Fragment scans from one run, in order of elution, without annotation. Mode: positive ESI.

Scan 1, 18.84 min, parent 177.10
        MZ  Abundance
---------------------
   57.9396          7
   59.9301          7
   72.9402         12
   91.0528         18
   93.0306         18
   94.8994         71
  100.9532         37
  117.9555          8
  121.0247          5
  135.9255        100
  135.9375         27
  148.9741         11
  149.0225         86

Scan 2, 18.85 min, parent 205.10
        MZ  Abundance
---------------------
   77.0371         16
  123.0808        100
  149.0176         66

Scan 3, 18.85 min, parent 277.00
        MZ  Abundance
---------------------
   55.0508         70
  199.0308        100

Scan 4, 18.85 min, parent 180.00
        MZ  Abundance
---------------------
  108.0876        100

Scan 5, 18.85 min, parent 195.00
        MZ  Abundance
---------------------
   51.0217          6
   67.0561          5
   77.0377         35
   77.0472          6
   93.0293          7
   95.0481         62
  121.0288         43
  121.0627          3
  121.1117          5
  133.0979          5
  135.1142          4
  149.0566         41
  163.0759         18
  167.0683        100

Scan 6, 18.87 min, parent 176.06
        MZ  Abundance
---------------------
  160.1161        100

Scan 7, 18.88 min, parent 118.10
        MZ  Abundance
---------------------
   55.9332         10
   57.9325          3
   58.0644        100
   59.0713         35
   59.9300         13
   61.9264         10
   71.9273          4
   72.9354          7
   72.9405          9
   76.9340          4
   76.9404          4
   89.9405          9

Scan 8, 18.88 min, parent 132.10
        MZ  Abundance
---------------------
   61.9249          7
   62.9282        100
   90.9056         14
  102.9577         21
  103.9553         44

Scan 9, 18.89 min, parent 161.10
        MZ  Abundance
---------------------
   84.9586         19
  114.9556         11
  133.0670        100
  145.0754         28
  146.0796         54

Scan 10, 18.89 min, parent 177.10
        MZ  Abundance
---------------------
   59.9314          9
   72.9346          5
   91.0490          6
   94.8978         23
  115.0601          6
  121.0289          8
  122.9750         10
  135.9245        100
  148.9723         43
  149.0231         61
  149.1068          7

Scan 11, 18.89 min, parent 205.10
        MZ  Abundance
---------------------
   55.0528         76
  118.0676         28
  121.0984         57
  123.0750        100
  123.0846         86
  145.9845         62
  171.9503         68
  187.1107         35

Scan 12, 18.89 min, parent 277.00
        MZ  Abundance
---------------------
   55.0575         12
   59.9295         38
   67.0519         13
  159.1147         41
  219.1393         24
  235.1703        100

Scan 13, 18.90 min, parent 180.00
        MZ  Abundance
---------------------
   57.0676         39
   95.0836        100

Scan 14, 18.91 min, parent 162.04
        MZ  Abundance
---------------------
   70.0656          6
   73.0276        100
   73.0486          5
   98.9579          3
  116.0692         71
  131.0786          7
  144.0692          7
  146.1040          5

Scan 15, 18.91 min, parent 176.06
        MZ  Abundance
---------------------
  176.1405        100

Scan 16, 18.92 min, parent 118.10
        MZ  Abundance
---------------------
   55.9336          7
   58.0646        100
   58.9419          2
   59.0728         22
   59.9290          8
   61.9265          5
   72.9350          3
   76.9314          3
   89.9376          6

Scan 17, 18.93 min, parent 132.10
        MZ  Abundance
---------------------
   55.9334          4
   62.9278        100
   63.9270          2
   71.9291          6
   73.9374          3
   87.9490          5
   90.9016         11
  103.9550         29

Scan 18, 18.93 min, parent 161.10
        MZ  Abundance
---------------------
   51.0222          7
  128.0567         42
  133.0653         53
  145.0770         44
  146.0818        100
  161.0961         95

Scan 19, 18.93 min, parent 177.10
        MZ  Abundance
---------------------
   55.9339          9
   57.9349         19
   59.9343          9
   65.0415         20
   91.0530         35
   93.0315         23
   94.8916         18
   94.9006         24
   95.0870         18
  117.9557          7
  131.0773         28
  135.9251        100
  149.0240         89
  159.1121         46

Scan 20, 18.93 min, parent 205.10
        MZ  Abundance
---------------------
   55.0553         10
   55.9336         29
  123.0792        100
  145.9738         70
  149.0263         63
  159.9751         16

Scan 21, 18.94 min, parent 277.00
        MZ  Abundance
---------------------
  105.0725         27
  136.0758         30
  217.8584         19
  235.1641        100

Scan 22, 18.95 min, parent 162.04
        MZ  Abundance
---------------------
   70.0670         13
   73.0288        100
  116.0682         54
  131.0729         20
  146.0973         45
  147.1017          9

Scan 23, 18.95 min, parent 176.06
        MZ  Abundance
---------------------
  160.1174        100

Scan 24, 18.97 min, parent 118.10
        MZ  Abundance
---------------------
   55.9354          3
   58.0648        100
   59.0721         32
   59.9297          9
   61.9262          7
   71.9284          6
   72.9368         17
   76.9313         21
   89.9389          7

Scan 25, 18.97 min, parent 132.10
        MZ  Abundance
---------------------
   61.9285          4
   62.9288        100
   63.9275          4
   72.9278          7
   72.9371          7
   90.8996          3
  103.9551         18

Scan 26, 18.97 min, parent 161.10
        MZ  Abundance
---------------------
   85.0059         25
  117.0732          7
  146.0822         41
  161.0992        100

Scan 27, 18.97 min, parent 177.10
        MZ  Abundance
---------------------
   57.9345          7
   59.9296         14
   65.0390         15
   91.0528         13
   93.0313          4
   94.8994         78
  135.9267         59
  148.9728         11
  149.0260        100

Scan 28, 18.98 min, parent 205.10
        MZ  Abundance
---------------------
  119.0756         49
  123.0796        100
  149.0159         55

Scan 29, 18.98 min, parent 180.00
        MZ  Abundance
---------------------
   73.0249        100

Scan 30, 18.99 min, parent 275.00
        MZ  Abundance
---------------------
  133.9277        100

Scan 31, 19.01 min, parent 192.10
        MZ  Abundance
---------------------
   79.0547         41
  119.0491        100

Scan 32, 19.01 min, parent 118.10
        MZ  Abundance
---------------------
   57.9353          5
   58.0650        100
   59.0721         34
   59.9311         14
   60.9286          5
   61.9257          5
   71.9286          4
   72.9359          8
   72.9424          6
   76.9313         13
   89.9386          7

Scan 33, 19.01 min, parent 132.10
        MZ  Abundance
---------------------
   61.9280          2
   62.9286        100
   63.9267          2
   72.9319          8
   72.9389         10
   88.0186          4
   90.9042         20
   90.9407          5
   90.9804          7
  103.9544         40

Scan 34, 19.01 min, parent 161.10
        MZ  Abundance
---------------------
   72.9353         30
   84.9600         21
   91.0541         83
  105.0712         24
  119.0822         38
  128.0616         26
  133.0662        100
  133.1004         27
  146.0836         56

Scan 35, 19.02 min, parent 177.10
        MZ  Abundance
---------------------
   59.9272         12
   65.0436          5
   91.0592         11
   94.8975         65
  115.0511          8
  121.0379         16
  135.9243         52
  148.9767         14
  149.0204        100

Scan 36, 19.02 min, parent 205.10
        MZ  Abundance
---------------------
  117.9596         25
  121.0306         52
  149.0283        100

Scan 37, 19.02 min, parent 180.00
        MZ  Abundance
---------------------
   52.9468        100

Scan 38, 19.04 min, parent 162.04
        MZ  Abundance
---------------------
   70.0660         14
   73.0283        100
  116.0719         50
  134.0706          3
  144.0633          3

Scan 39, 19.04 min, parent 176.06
        MZ  Abundance
---------------------
  133.9298        100

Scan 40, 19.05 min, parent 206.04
        MZ  Abundance
---------------------
   94.0699        100

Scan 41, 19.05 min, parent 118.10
        MZ  Abundance
---------------------
   55.9335          7
   57.9353          8
   58.0649        100
   59.0716         16
   59.0769          3
   59.9310         15
   61.9264          7
   72.9364         19
   76.9317         22
   89.9351          3
   89.9411          5

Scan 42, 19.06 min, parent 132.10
        MZ  Abundance
---------------------
   62.9285        100
   62.9785          9
   72.9290          6
   89.9363          8
   90.9010          4
   90.9414          4
  103.9557         42

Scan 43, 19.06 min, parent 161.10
        MZ  Abundance
---------------------
   57.9336          4
   74.9355         14
   77.0387         10
   90.0424         15
  116.0609          6
  133.0670        100
  146.0853         26

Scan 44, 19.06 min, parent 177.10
        MZ  Abundance
---------------------
   56.9691          7
   65.0360          8
   93.0337         14
   94.8985        100
  116.0594         16
  121.0283          8
  121.0356         16
  121.0985         27
  135.9162         46
  135.9267         38
  149.0226         82
  149.0431         24

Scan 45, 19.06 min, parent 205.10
        MZ  Abundance
---------------------
  123.0812        100
  130.9231         13

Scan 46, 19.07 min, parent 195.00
        MZ  Abundance
---------------------
   69.0683          6
   77.0359         46
   79.0516         10
   93.0314          7
   95.0482         86
  121.0281         69
  123.0762         10
  136.0454         17
  139.0317          7
  149.0587         48
  163.0780         19
  167.0688        100

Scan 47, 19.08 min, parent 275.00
        MZ  Abundance
---------------------
  125.0959        100

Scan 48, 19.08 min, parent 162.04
        MZ  Abundance
---------------------
   57.9336          8
   70.0662         30
   72.0462         15
   73.0294        100
   99.9702          8
  116.0703         62
  143.9842          5
  146.0943          4

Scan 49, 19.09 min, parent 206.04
        MZ  Abundance
---------------------
   73.0297        100

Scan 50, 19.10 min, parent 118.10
        MZ  Abundance
---------------------
   55.9311          3
   57.9325          3
   58.0642        100
   59.0724         28
   59.9270         13
   61.9260         12
   71.9284          7
   72.9371         18
   89.9368         12

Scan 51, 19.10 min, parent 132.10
        MZ  Abundance
---------------------
   61.9279          6
   62.9282        100
   62.9825         10
   72.9350          5
   73.9378          7
   90.9041         38
  102.9571          2
  103.9547         37

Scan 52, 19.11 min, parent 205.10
        MZ  Abundance
---------------------
   67.0566         17
  123.0769        100
  149.0190         33

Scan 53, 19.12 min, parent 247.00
        MZ  Abundance
---------------------
  124.0878        100

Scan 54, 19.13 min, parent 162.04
        MZ  Abundance
---------------------
   70.0663          6
   72.0453         11
   73.0278        100
  116.0705         76
  144.0629         12

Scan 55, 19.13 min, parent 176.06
        MZ  Abundance
---------------------
  149.1080        100

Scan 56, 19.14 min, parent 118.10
        MZ  Abundance
---------------------
   55.9349         11
   58.0656        100
   59.0724         18
   59.9302         15
   61.9251          3
   71.9291         19
   72.9373         15
   76.9340         13
   89.9034          3
   89.9339          4

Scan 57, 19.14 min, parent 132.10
        MZ  Abundance
---------------------
   55.9332          5
   60.9862          3
   61.9279          5
   62.9286        100
   62.9827          6
   62.9885          4
   72.9289          6
   72.9428          4
   88.0116          9
   90.9048         15
   90.9759          5
   90.9840          5
  103.9563         29

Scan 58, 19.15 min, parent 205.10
        MZ  Abundance
---------------------
  149.0262        100

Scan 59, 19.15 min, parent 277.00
        MZ  Abundance
---------------------
  135.9230        100

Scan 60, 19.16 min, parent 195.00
        MZ  Abundance
---------------------
   65.0396         18
   77.0358         44
   93.0373         18
   95.0497         68
  107.0480         21
  121.0287         59
  123.0788         15
  136.0506         21
  139.1161         13
  149.0605         61
  163.0745         23
  167.0665        100
  167.1564          9
  177.0974         12

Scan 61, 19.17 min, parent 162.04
        MZ  Abundance
---------------------
   70.0644         15
   73.0277        100
   84.9601          4
  116.0700         67
  147.0944          2

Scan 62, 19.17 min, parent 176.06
        MZ  Abundance
---------------------
   57.0688        100

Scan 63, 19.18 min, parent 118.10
        MZ  Abundance
---------------------
   55.9341          7
   58.0651        100
   59.0735         25
   59.9278          3
   61.9275          5
   71.9296         11
   72.9375         30
   74.0614          3
   76.9325          5
   89.9388          5

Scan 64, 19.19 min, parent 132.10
        MZ  Abundance
---------------------
   62.9285        100
   62.9807          9
   71.9321          4
   73.9344          5
   88.0142          6
   90.9020          8
   90.9360          7
  103.9553         28

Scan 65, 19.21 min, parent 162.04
        MZ  Abundance
---------------------
   57.9391         10
   70.0654         11
   73.0279        100
  116.0698         68
  146.0982          8

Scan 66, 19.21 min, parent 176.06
        MZ  Abundance
---------------------
  176.1103        100

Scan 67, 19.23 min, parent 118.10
        MZ  Abundance
---------------------
   55.9343         18
   56.9453          5
   58.0649        100
   59.0715         33
   59.9304          4
   61.9281          3
   71.9267         10
   71.9324          2
   72.9366         54
   76.9314          7
   89.9360          3
   89.9434          4

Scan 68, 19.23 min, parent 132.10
        MZ  Abundance
---------------------
   55.9373          4
   62.9285        100
   62.9825          4
   72.9345          4
   73.9372          4
   88.0134          4
   89.9353          4
   90.9028          6
   90.9359          8
   90.9760          3
  102.9502          4
  103.9544         31

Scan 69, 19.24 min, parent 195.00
        MZ  Abundance
---------------------
   77.0393         47
   93.0286          7
   95.0484         87
  107.0482         20
  121.0284         83
  121.0745          5
  149.0565         26
  151.8670         24
  163.0726         34
  167.0704        100

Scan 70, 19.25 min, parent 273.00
        MZ  Abundance
---------------------
  164.8726        100

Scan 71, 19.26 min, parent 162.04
        MZ  Abundance
---------------------
   55.9341          6
   70.0660          8
   73.0291        100
   91.0532          8
  116.0692         49
  144.0445          7
  146.0950         10

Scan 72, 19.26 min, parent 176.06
        MZ  Abundance
---------------------
  134.9329        100

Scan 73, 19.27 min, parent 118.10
        MZ  Abundance
---------------------
   55.9334         19
   58.0651        100
   59.0733         28
   59.9310          2
   61.9279         10
   67.9352          3
   71.9284         21
   72.9363         70
   76.9314          8
   89.9399         28
  100.9406          3

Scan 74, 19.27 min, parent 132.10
        MZ  Abundance
---------------------
   55.9357          6
   62.9288        100
   62.9808          2
   71.9294         11
   72.9298         19
   73.9372         14
   87.9492          4
   89.9396          3
   90.9018         20
   90.9377          8
  103.9563         28

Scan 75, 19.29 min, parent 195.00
        MZ  Abundance
---------------------
   65.0423         11
   95.0493         77
  121.0216         10
  121.0297         23
  121.0668         15
  135.0455         22
  149.0683         17
  163.0858         33
  167.0721        100
  177.0903          9

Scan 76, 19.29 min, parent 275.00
        MZ  Abundance
---------------------
   92.9042        100

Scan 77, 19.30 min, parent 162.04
        MZ  Abundance
---------------------
   57.9337         10
   70.0594          3
   70.0667         16
   73.0283        100
   88.0755          4
  116.0727         60
  134.0801          8
  144.0646          3
  146.0955         11

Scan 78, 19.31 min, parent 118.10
        MZ  Abundance
---------------------
   55.9345         26
   56.9398          6
   58.0649        100
   59.0734         31
   59.9305          7
   67.9318          3
   71.9287         28
   72.9365         79
   76.9301         10
   83.9301          3
   89.9401         18

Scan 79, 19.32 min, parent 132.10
        MZ  Abundance
---------------------
   55.9358          9
   62.9284        100
   62.9812         17
   71.9294         12
   72.9335         23
   73.9376         13
   87.9517          8
   88.0133          4
   89.9410         16
   90.9033         29
   90.9395          5
   90.9777          6
  103.9545         32
  113.9580         13

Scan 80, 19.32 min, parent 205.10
        MZ  Abundance
---------------------
  149.0233        100

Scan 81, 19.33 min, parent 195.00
        MZ  Abundance
---------------------
   77.0358          5
   77.0457          5
   93.0316         32
   95.0491        100
  121.0300         71
  139.0367         20
  149.0511         31
  149.0620         41
  151.8663         41
  163.0717         50
  163.0814         43
  167.0689         36
  167.0885          7
  177.0897         52

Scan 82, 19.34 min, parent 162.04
        MZ  Abundance
---------------------
   55.9357          5
   57.9332          3
   70.0630         17
   73.0284        100
  116.0740         40
  121.0304          4
  144.0607          5

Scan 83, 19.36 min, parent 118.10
        MZ  Abundance
---------------------
   55.9341         28
   56.9447          4
   58.0649        100
   59.0734         29
   59.9291          4
   71.9290         40
   72.9370         94
   76.9321         10
   89.9397         29

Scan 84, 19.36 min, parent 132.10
        MZ  Abundance
---------------------
   55.9342         13
   62.9286        100
   71.9288         18
   72.9348         52
   73.9374         27
   88.0128          3
   89.9013          2
   89.9417         17
   90.9028         95
   90.9394         16
   90.9769          4
  103.9562         38
  113.9541         19

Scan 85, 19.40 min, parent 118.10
        MZ  Abundance
---------------------
   55.9344         23
   56.9415          5
   58.0655         82
   59.0744         25
   59.9314          2
   61.9278          2
   71.9290         37
   72.9363        100
   76.9335          5
   89.9404         19

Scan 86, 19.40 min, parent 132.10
        MZ  Abundance
---------------------
   55.9337         18
   56.9342          8
   62.9286         58
   71.9296         15
   72.9351         40
   73.9379         19
   89.9408         16
   90.9024        100
   90.9381         12
   90.9494          3
  103.9545         31
  113.9522          6
  113.9649          3

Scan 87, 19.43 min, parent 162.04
        MZ  Abundance
---------------------
   57.9320          2
   73.0280        100
  116.0696         39

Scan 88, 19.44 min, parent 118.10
        MZ  Abundance
---------------------
   55.9338         25
   56.9435          3
   58.0646         37
   59.0728         15
   71.9286         29
   72.9368        100
   76.9309          5
   89.9402         18
  100.9401          2

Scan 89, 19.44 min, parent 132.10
        MZ  Abundance
---------------------
   55.9334         10
   56.9349          8
   62.9284         30
   71.9288         15
   72.9357         36
   73.9367         20
   89.9399          7
   90.9027        100
   90.9391         10
  103.9553          7
  113.9567          9

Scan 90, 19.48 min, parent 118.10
        MZ  Abundance
---------------------
   55.9335         30
   56.9405          2
   58.0653         25
   59.0726          8
   71.9288         40
   72.9369        100
   89.9390         21
  100.9398          3

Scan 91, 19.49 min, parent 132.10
        MZ  Abundance
---------------------
   55.9340         13
   56.9327          4
   62.9288         26
   71.9294         24
   72.9353         41
   73.9380         23
   89.9398         14
   90.9030        100
   90.9410          7
  103.9571          6
  113.9586         11

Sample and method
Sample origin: Mus musculus
MS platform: ABI Sciex 5600 TripleTOF
Material: serum
Treatment: none (chow diet)
Genotype: Ahr heterozygous (Ahr+/-)
Sample: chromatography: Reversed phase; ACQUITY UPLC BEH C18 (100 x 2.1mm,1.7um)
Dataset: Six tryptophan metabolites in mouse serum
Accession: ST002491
